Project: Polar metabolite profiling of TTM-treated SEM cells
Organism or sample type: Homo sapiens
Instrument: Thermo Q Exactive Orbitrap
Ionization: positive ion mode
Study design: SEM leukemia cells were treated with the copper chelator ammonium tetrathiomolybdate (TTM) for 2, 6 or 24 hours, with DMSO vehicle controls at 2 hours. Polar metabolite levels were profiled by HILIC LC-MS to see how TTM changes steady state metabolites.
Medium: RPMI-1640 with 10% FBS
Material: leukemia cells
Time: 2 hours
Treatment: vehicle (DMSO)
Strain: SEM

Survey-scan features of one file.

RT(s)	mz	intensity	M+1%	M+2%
473	277.112	1.5e5	-	-
474	167.053	3.6e5	-	-
474	241.022	2.3e5	-	-
474	89.108	2.1e5	-	-
474	210.077	1.9e5	-	-
474	267.098	1.5e5	-	-
474	290.124	1.2e5	-	-
475	375.084	5.5e5	-	-
475	351.141	1.6e5	-	-
475	118.075	1.5e5	-	-
476	354.084	7.9e5	-	-
476	413.112	4.5e5	-	-
476	811.136	1.6e5	-	-
477	170.093	9.0e5	-	-
477	154.044	6.7e5	-	-
478	206.074	2.9e5	-	-
478	250.071	1.9e5	-	-
478	369.072	1.8e5	-	-
478	75.027	1.6e5	-	-
479	184.181	9.6e5	-	-
479	377.100	5.2e5	-	-
479	203.049	4.6e5	-	-
479	305.135	4.2e5	-	-
479	253.112	3.6e5	-	-
479	138.032	3.4e5	-	-
479	203.088	3.0e5	-	-
479	125.108	2.1e5	-	-
481	186.054	9.0e5	-	-
481	333.130	3.5e5	-	-
481	95.024	2.2e5	-	-
482	174.063	3.1e5	-	-
482	347.005	3.1e5	-	-
482	74.024	3.0e5	-	-
482	140.071	2.9e5	-	-
482	114.111	2.8e5	-	-
483	148.061	8.7e5	-	-
483	269.040	8.3e5	-	-
483	127.051	7.5e5	-	-
483	218.066	5.9e5	-	-
483	175.072	5.5e5	-	-
483	319.114	5.3e5	-	-
483	343.114	5.0e5	-	-
483	333.060	4.6e5	-	-
483	363.050	3.7e5	-	-
483	330.119	3.2e5	-	-
483	159.150	2.9e5	-	-
483	183.085	2.9e5	-	-
483	188.075	2.9e5	-	-
484	185.049	8.0e5	-	-
484	284.077	7.5e5	-	-
484	359.109	7.4e5	-	-
484	283.093	6.6e5	-	-
484	215.075	6.2e5	-	-
484	221.066	5.3e5	-	-
484	333.082	5.1e5	-	-
484	263.096	4.7e5	-	-
484	138.055	4.6e5	-	-
484	296.098	4.6e5	-	-
484	360.093	4.4e5	-	-
484	168.043	4.4e5	-	-
484	172.117	4.3e5	-	-
484	233.066	4.1e5	-	-
484	403.135	4.0e5	-	-
484	258.061	4.0e5	-	-
484	190.035	3.6e5	-	-
484	207.098	3.6e5	-	-
484	415.136	3.6e5	-	-
484	98.984	3.4e5	-	-
484	158.045	3.2e5	-	-
484	227.067	3.1e5	-	-
484	322.104	2.9e5	-	-
484	307.114	2.9e5	-	-
484	145.170	2.8e5	-	-
484	327.109	2.7e5	-	-
484	355.114	2.7e5	-	-
484	224.056	2.3e5	-	-
484	113.035	2.3e5	-	-
484	325.104	2.2e5	-	-
485	297.028	9.6e5	-	-
485	326.089	9.4e5	-	-
485	362.109	8.2e5	-	-
485	344.065	7.7e5	-	-
485	342.049	7.2e5	-	-
485	348.130	5.7e5	-	-
485	173.021	5.3e5	-	-
485	305.112	5.3e5	-	-
485	124.040	4.6e5	-	-
485	180.087	4.6e5	-	-
485	164.056	4.3e5	-	-
485	410.042	4.3e5	-	-
485	188.056	3.2e5	-	-
485	127.039	3.2e5	-	-
485	227.056	3.0e5	-	-
485	331.045	2.6e5	-	-
485	325.009	2.5e5	-	-
485	213.051	2.5e5	-	-
485	72.045	2.4e5	-	-
485	378.140	2.2e5	-	-
486	404.120	4.2e5	-	-
486	406.135	4.0e5	-	-
